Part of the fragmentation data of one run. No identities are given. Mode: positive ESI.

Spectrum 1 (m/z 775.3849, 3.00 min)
775.3940 | 100
605.2590 | 2
407.2776 | 2
392.1003 | 1
391.1020 | 4

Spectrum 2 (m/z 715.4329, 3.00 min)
715.4388 | 100
713.0305 | 1
698.4700 | 1
695.8849 | 2
681.6030 | 2
662.4717 | 1
639.3979 | 1
598.4500 | 2
578.4931 | 1
575.5092 | 4
510.4155 | 2
486.8892 | 1
470.2907 | 1
428.6662 | 3
290.1324 | 1

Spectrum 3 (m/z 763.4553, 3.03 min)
727.4479 | 45
714.3714 | 59
491.3629 | 100
437.2487 | 89
381.1729 | 45
225.8190 | 34
95.0835 | 99

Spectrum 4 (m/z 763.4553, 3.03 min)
763.4647 | 100
760.6949 | 1
758.8840 | 1
736.1387 | 1
728.6248 | 2
707.6560 | 1
702.4594 | 1
693.4546 | 1
576.4910 | 2
302.8878 | 2

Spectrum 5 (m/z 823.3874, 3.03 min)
823.3969 | 100
465.1226 | 2

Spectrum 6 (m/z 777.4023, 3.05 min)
777.3986 | 100
607.2687 | 4
123.9011 | 3

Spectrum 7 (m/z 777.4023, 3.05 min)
777.4056 | 100
735.4802 | 2
721.6006 | 1
608.2646 | 3
391.1242 | 3

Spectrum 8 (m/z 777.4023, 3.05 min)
777.3947 | 45
612.3401 | 10
608.7764 | 4
608.2816 | 18
607.3011 | 7
443.2263 | 8
410.2886 | 40
410.1418 | 5
409.2962 | 40
393.1005 | 11
392.2465 | 10
392.1019 | 22
391.1041 | 100
323.1760 | 4
263.0515 | 30
223.0739 | 11
59.0476 | 21

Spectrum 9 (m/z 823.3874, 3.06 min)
823.3751 | 100
704.3567 | 5
583.3090 | 14
465.1123 | 6
358.2672 | 18

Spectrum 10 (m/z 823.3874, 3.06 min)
823.3849 | 100
794.4094 | 12
719.7654 | 9
711.3484 | 21
449.0694 | 17
414.1113 | 4
369.1223 | 19
317.0403 | 18
225.1796 | 10
224.0618 | 41

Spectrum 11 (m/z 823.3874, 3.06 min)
818.1494 | 10
805.3895 | 10
660.3569 | 14
655.2664 | 5
654.2800 | 23
653.2416 | 24
636.2654 | 16
629.2418 | 25
496.3975 | 8
489.2171 | 6
467.1188 | 5
466.1136 | 23
465.1097 | 61
465.0733 | 38
463.2881 | 17
463.1890 | 26
461.1805 | 22
405.9233 | 7
382.2535 | 28
334.2623 | 18
269.1428 | 24
265.0732 | 7
227.1285 | 18
223.0664 | 100
157.0814 | 11
133.0234 | 42
85.0309 | 11

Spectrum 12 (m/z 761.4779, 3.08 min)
761.7106 | 1
761.4858 | 100

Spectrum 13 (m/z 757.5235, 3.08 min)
757.5328 | 100
718.1443 | 1
690.4969 | 2
690.4633 | 3
689.4485 | 1
673.4792 | 2
673.4466 | 1
672.4615 | 2
654.4460 | 2
601.9855 | 1
495.3568 | 1
448.3003 | 1
407.2709 | 1
374.2688 | 1
349.2290 | 1
336.2286 | 1
266.1713 | 2
254.8268 | 1
185.1119 | 1
125.0901 | 1

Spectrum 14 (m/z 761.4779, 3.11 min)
761.4802 | 100
700.4503 | 2

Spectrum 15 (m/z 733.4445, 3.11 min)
733.4496 | 100
716.4394 | 1
715.4329 | 1
689.4395 | 1
686.7952 | 1
665.4423 | 1
569.8518 | 2
509.3142 | 1
478.1927 | 1
419.2997 | 2

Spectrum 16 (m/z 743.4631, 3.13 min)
740.0574 | 7
738.9479 | 29
727.4785 | 72
695.4692 | 9
676.4626 | 26
602.9344 | 100
575.3185 | 25
331.2956 | 53
301.2148 | 52
211.1773 | 65

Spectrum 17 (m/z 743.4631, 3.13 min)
740.7732 | 8
727.4691 | 34
695.4946 | 25
694.4645 | 100
678.4476 | 20
677.4573 | 50
676.4727 | 42
675.4608 | 9
658.4411 | 41
480.3276 | 40
476.2442 | 48
467.8826 | 40
450.2948 | 70
416.3000 | 18
391.2005 | 30
352.2279 | 42
322.2014 | 35
317.2623 | 94
252.9970 | 32
240.1960 | 69
235.1691 | 67
210.1243 | 35
208.1391 | 48
194.9989 | 68

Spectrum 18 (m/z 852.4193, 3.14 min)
852.4288 | 100
849.2608 | 1
824.2334 | 1
777.0721 | 1
682.2985 | 1
681.4133 | 1
681.2966 | 1
627.8654 | 1
466.1341 | 1
465.1293 | 2
409.2846 | 1
281.0483 | 2

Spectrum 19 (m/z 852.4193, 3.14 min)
852.4231 | 100
810.5942 | 3
782.4792 | 5
748.3746 | 4
685.3103 | 4
684.2848 | 4
683.2900 | 18
682.3271 | 6
682.2839 | 15
682.2587 | 8
681.2889 | 5
665.2646 | 5
613.3793 | 3
609.3679 | 4
485.1586 | 5
471.1330 | 10
469.1324 | 5
468.1261 | 12
467.1185 | 32
466.1219 | 65
465.1203 | 40
445.2175 | 3
410.2935 | 7
409.2917 | 20
407.2703 | 10
232.1086 | 3
228.1274 | 5
113.0551 | 6

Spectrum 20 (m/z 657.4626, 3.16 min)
657.4692 | 100
347.2141 | 3

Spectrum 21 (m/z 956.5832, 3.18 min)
956.5867 | 100
954.5897 | 7
921.8592 | 24
234.9986 | 8

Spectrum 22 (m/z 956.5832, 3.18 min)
956.5946 | 100
890.6320 | 13
792.5109 | 8
786.4886 | 10
675.3979 | 23
588.5490 | 18
587.5681 | 9
530.1946 | 9
333.0988 | 43
304.1153 | 19
99.0794 | 64
59.0603 | 79

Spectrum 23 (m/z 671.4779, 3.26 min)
671.4819 | 100
669.2374 | 1
656.4893 | 2
655.4533 | 3
654.4266 | 2
653.4842 | 1
653.1534 | 1
603.3801 | 1
534.9424 | 1
387.2846 | 2
379.2417 | 1
363.1083 | 1
347.2286 | 7
329.1995 | 7
325.2858 | 3
323.2011 | 1
319.2039 | 2
313.2108 | 1
291.2081 | 6
263.9090 | 2
261.1635 | 1
259.1631 | 2
203.1319 | 3
119.0835 | 3
104.9988 | 1
101.0548 | 3
92.1301 | 3
87.0433 | 1

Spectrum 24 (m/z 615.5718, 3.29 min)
615.5765 | 100
589.4648 | 1
585.8599 | 2
481.2561 | 2
431.4883 | 1
323.1710 | 2
311.3029 | 2

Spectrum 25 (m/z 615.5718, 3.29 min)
615.5776 | 100
612.2805 | 1
395.3135 | 1
376.2652 | 1
351.2074 | 1
305.1604 | 2
290.2102 | 2
249.1345 | 1
133.0829 | 2
85.0980 | 4

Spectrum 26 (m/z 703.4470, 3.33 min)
703.8986 | 1
703.8176 | 3
703.4567 | 100

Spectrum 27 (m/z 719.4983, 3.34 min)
719.5057 | 100
715.1950 | 1
704.5645 | 1
461.3030 | 1
453.2566 | 1
438.2405 | 1
436.2397 | 5
435.2328 | 16
435.1834 | 2
295.2265 | 1

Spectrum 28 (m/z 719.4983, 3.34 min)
453.2427 | 6
437.2389 | 4
436.2380 | 26
435.2366 | 100
379.1706 | 2

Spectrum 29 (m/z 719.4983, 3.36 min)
719.5015 | 100
717.9310 | 2
717.4401 | 1
676.8840 | 2
619.5924 | 3
437.2492 | 2
435.2324 | 22

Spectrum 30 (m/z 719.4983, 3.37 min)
719.5021 | 3
646.4545 | 2
455.2471 | 3
453.2500 | 8
438.2360 | 4
437.2414 | 8
436.2378 | 40
436.0073 | 3
435.2354 | 100
395.2375 | 2
379.1577 | 4
282.2798 | 6

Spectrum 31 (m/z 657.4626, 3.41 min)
657.4653 | 100
613.4786 | 4
548.5049 | 4
451.3915 | 1
446.3188 | 4
425.2978 | 4
317.1805 | 7
165.9692 | 3
135.1137 | 4

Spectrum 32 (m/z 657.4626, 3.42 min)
657.4679 | 100
655.4267 | 2
641.4443 | 3
575.3132 | 2
559.4825 | 10
507.2044 | 5
480.4023 | 2
399.2765 | 1
323.0059 | 6
317.1743 | 6
307.2682 | 1
281.2439 | 5
248.1315 | 2
165.1251 | 6
117.0948 | 5
113.0935 | 5
85.0969 | 7
60.0622 | 7

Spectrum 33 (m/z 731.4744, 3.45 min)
698.3329 | 54
685.3002 | 37
598.9974 | 12
597.3982 | 27
547.4349 | 38
537.4876 | 24
373.0926 | 27
153.0539 | 100
140.0668 | 95
126.0784 | 52
126.0577 | 47
119.0835 | 89
87.0377 | 23

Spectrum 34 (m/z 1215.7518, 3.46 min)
1215.7642 | 100
1187.6073 | 2
1053.5168 | 10
856.6624 | 5
553.3809 | 10
542.1245 | 4
357.7783 | 6
355.0885 | 6
259.1663 | 8
221.0795 | 13
87.0404 | 13
59.0472 | 25

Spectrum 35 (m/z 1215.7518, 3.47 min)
1215.7699 | 100
1207.8309 | 3
1194.3973 | 7
1187.8099 | 2
1103.0631 | 5
1099.2990 | 3
983.3561 | 4
853.8924 | 9
648.4700 | 7
644.2740 | 7
549.0062 | 5
547.0143 | 3
371.1298 | 5
313.2642 | 9
117.0888 | 15

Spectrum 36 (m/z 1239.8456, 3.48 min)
1239.8416 | 100
1215.0223 | 32
1190.3984 | 38
956.5524 | 17
955.6221 | 10
781.4376 | 17

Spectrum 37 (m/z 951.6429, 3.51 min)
951.6519 | 100
949.2709 | 1
794.5701 | 1
713.4192 | 2
696.4117 | 2
695.4241 | 5
695.3998 | 6
660.6444 | 1
436.7081 | 1
192.0211 | 1

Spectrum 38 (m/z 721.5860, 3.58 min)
721.5915 | 100
685.3359 | 1
678.5098 | 1
575.4438 | 1
568.3088 | 1
567.3112 | 1
559.3835 | 1
549.4117 | 1
496.2350 | 1
463.2119 | 1
445.2315 | 1
399.2740 | 1
398.2763 | 1
309.2808 | 1
306.2107 | 1
304.0386 | 2
284.2632 | 1
260.2258 | 2
243.2847 | 1
237.1074 | 1
219.1671 | 1
195.1242 | 2
183.0398 | 1
167.1063 | 1
149.0940 | 1
121.0622 | 3
99.0419 | 2
84.0826 | 1

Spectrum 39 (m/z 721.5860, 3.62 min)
721.5919 | 100
718.5156 | 1
668.4440 | 4
440.3062 | 2
115.0771 | 1
87.0408 | 2
59.0627 | 2

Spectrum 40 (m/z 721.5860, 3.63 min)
721.5928 | 100
717.9410 | 1
706.4710 | 1
683.4097 | 1
639.4938 | 1
613.5980 | 1
539.3676 | 4
517.9891 | 1
465.3352 | 2
451.2286 | 1
422.4032 | 1
399.2743 | 1
396.2577 | 3
351.3054 | 1
348.2893 | 5
271.1367 | 2
181.1588 | 1
180.9863 | 2
59.0586 | 8

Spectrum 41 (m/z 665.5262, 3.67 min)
665.5320 | 100
413.3905 | 1

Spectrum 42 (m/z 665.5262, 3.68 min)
665.5296 | 100
663.2905 | 1
555.3505 | 1
498.2693 | 1
497.2665 | 1
496.2665 | 1
495.2890 | 1
447.2385 | 1
437.3287 | 1
401.1651 | 1
311.2923 | 3
284.2662 | 2
215.1007 | 2

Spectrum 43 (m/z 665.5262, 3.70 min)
665.5303 | 100
662.8289 | 1
662.5270 | 2
610.4162 | 3
609.3898 | 7
608.3845 | 1
580.7656 | 2
553.3273 | 6
497.2666 | 1
496.2653 | 7

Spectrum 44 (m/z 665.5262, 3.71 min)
665.5297 | 100
662.6873 | 1
661.4683 | 1
611.4321 | 1
610.7319 | 1
610.3834 | 12
609.7154 | 1
609.3965 | 27
608.3815 | 5
607.4038 | 3
554.3421 | 3
553.3412 | 9
552.3371 | 5
551.3394 | 2
551.3170 | 3
497.2658 | 8
496.2634 | 4
495.2585 | 3
439.2051 | 5
429.3326 | 2
311.2970 | 1
290.0566 | 3
148.1165 | 3

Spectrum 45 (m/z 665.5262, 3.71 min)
665.5347 | 100
609.4158 | 7
559.5068 | 14
554.3569 | 7
554.3251 | 8
553.3363 | 16
498.2633 | 17
497.2697 | 95
496.2634 | 68
495.2607 | 9
442.1994 | 11
441.2055 | 48
440.2261 | 25
440.2031 | 31
439.2119 | 18
401.2561 | 9
385.1430 | 7
384.1369 | 15
383.1439 | 8
363.7879 | 14
328.0802 | 5
311.2904 | 11
297.2719 | 17
283.2774 | 12
161.1725 | 19
158.9644 | 6
133.0825 | 9
57.0705 | 41

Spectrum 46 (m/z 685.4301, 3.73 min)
685.4363 | 100
630.9337 | 1

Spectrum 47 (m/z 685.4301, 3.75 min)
685.4401 | 100
496.0189 | 1

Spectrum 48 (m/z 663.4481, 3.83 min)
609.3964 | 3
608.3816 | 2
552.3560 | 3
552.3229 | 5
551.3307 | 16
498.2941 | 3
497.2736 | 8
496.2665 | 44
495.2650 | 100
477.3464 | 3
441.2014 | 5
440.2074 | 11
439.2004 | 44
384.1502 | 3
383.1409 | 16
328.0811 | 7
327.0793 | 6
311.2915 | 3
153.0705 | 2
57.0694 | 47

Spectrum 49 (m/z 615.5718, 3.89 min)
615.5775 | 100
556.5090 | 1
549.2877 | 2
549.1039 | 1
527.3738 | 1

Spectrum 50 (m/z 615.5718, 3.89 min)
615.5778 | 100
613.7515 | 1
612.9907 | 1
595.8955 | 1
571.5225 | 2
379.1625 | 3
341.2969 | 2
282.2748 | 2
203.1017 | 3
79.0558 | 1

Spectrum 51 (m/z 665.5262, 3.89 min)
665.5290 | 100
661.4514 | 1
553.3242 | 4
440.1985 | 1
375.2641 | 3
329.0836 | 1
174.9403 | 2

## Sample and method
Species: Antarctic bacteria
Mass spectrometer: Agilent QTOF
Preparation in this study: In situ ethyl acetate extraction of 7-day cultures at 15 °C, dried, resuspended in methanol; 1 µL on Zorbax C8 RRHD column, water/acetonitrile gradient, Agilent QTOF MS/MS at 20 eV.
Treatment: sodium nitroprusside (SNP)
Medium: M2
Title: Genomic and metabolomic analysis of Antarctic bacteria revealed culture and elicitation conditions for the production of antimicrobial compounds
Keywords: Metabolome, Antarctic, Bacteria
